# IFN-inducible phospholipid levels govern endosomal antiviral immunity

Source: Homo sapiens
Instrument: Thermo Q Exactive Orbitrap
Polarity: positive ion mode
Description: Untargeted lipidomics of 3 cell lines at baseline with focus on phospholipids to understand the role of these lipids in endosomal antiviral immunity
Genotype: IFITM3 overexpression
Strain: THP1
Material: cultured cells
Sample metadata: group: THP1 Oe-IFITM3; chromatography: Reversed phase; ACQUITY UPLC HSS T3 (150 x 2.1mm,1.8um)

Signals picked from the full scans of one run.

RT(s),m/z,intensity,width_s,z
661,243.0318,2.3e4,52,-
661,812.6523,2.7e5,10,1
661,829.7157,1.6e5,12,1
661,809.6216,2.3e4,6,-
661,701.5487,2.3e4,7,-
661,183.1771,2.0e4,19,-
661,201.9755,2.0e4,12,-
661,183.0782,1.8e4,5,-
661,217.1113,1.7e4,11,-
662,708.6137,7.2e4,6,-
662,896.7086,6.6e4,22,1
662,862.6673,4.9e4,7,1
662,690.6758,2.7e4,3,-
662,306.2038,2.4e4,36,-
663,607.5661,1.9e5,5,1
663,647.5583,1.1e5,3,-
663,341.3049,1.0e5,5,-
663,712.6808,7.3e4,5,-
663,670.5975,7.3e4,7,1
663,235.2330,3.0e4,18,-
663,879.7033,2.8e4,22,-
663,856.6350,2.8e4,44,-
663,901.7606,2.4e4,9,-
663,343.2953,1.7e4,31,-
664,668.6186,2.4e5,5,1
664,638.6442,4.1e4,4,-
664,633.5823,3.1e4,7,-
664,673.5741,3.1e4,4,-
664,313.2736,2.4e5,5,1
664,605.5480,2.0e5,5,1
664,676.6603,1.6e5,6,1
664,739.6346,1.4e5,5,1
664,694.6343,1.1e5,5,1
664,699.6137,9.0e4,4,-
664,658.6496,5.0e4,5,-
664,703.5657,4.2e4,3,1
664,1006.7824,3.5e4,10,1
664,734.7105,2.8e4,3,-
664,719.5406,1.5e4,4,-
666,751.7648,2.1e5,4,1
666,830.6618,2.1e5,9,1
666,591.5711,1.9e5,4,1
666,737.7487,1.3e5,4,1
666,264.2686,1.3e5,3,-
666,688.5999,1.0e5,4,1
666,339.2894,9.4e4,5,-
666,600.5923,9.0e4,6,1
666,846.2922,7.8e4,3,-
666,847.2929,6.8e4,4,-
666,848.2909,6.3e4,3,-
666,878.6988,4.6e4,22,-
666,682.6693,4.1e4,6,-
666,836.7325,3.9e4,12,1
666,856.6779,3.7e4,13,1
666,696.6137,3.3e4,6,-
666,838.7467,2.6e4,21,-
666,1032.7986,2.5e4,7,-
666,826.7114,2.4e4,4,-
666,980.7669,1.9e4,9,-
666,921.7130,1.6e4,8,-
666,155.1478,7.6e4,35,-
666,375.2142,6.6e4,78,-
666,631.5636,6.2e4,5,1
666,720.6498,2.8e4,3,-
666,652.6245,2.7e4,7,-
666,249.2482,2.6e4,17,-
666,852.6448,2.4e4,7,-
666,839.6715,2.1e4,9,-
666,236.2354,1.7e4,10,-
667,626.6082,1.1e5,6,1
667,635.5971,4.5e4,6,1
667,293.2110,2.4e4,6,-
667,617.5853,2.1e4,3,-
667,219.1269,1.6e4,10,-
667,141.1477,1.4e4,10,-
668,786.6996,1.9e5,3,1
668,732.6166,1.6e5,4,1
668,572.5248,8.5e4,9,1
668,721.5761,7.4e4,3,-
668,860.7300,3.4e4,16,1
668,920.7086,3.2e4,19,-
668,886.7510,3.2e4,11,1
668,643.5448,2.7e4,4,-
668,702.5888,2.7e4,10,-
668,414.3211,1.5e4,13,-
669,725.6398,2.5e5,4,1
669,689.5690,1.6e5,4,1
669,647.4587,1.4e5,4,1
669,467.4094,6.9e4,4,-
669,862.7488,6.7e4,12,1
669,704.6914,5.7e4,4,1
669,855.7025,5.4e4,22,-
669,439.3780,5.3e4,4,-
669,768.7073,5.3e4,5,-
669,903.7766,4.5e4,12,1
669,694.6703,4.4e4,4,1
669,754.6918,4.0e4,6,-
669,726.6937,3.8e4,3,-
669,912.7632,3.1e4,7,1
669,927.7753,2.4e4,6,-
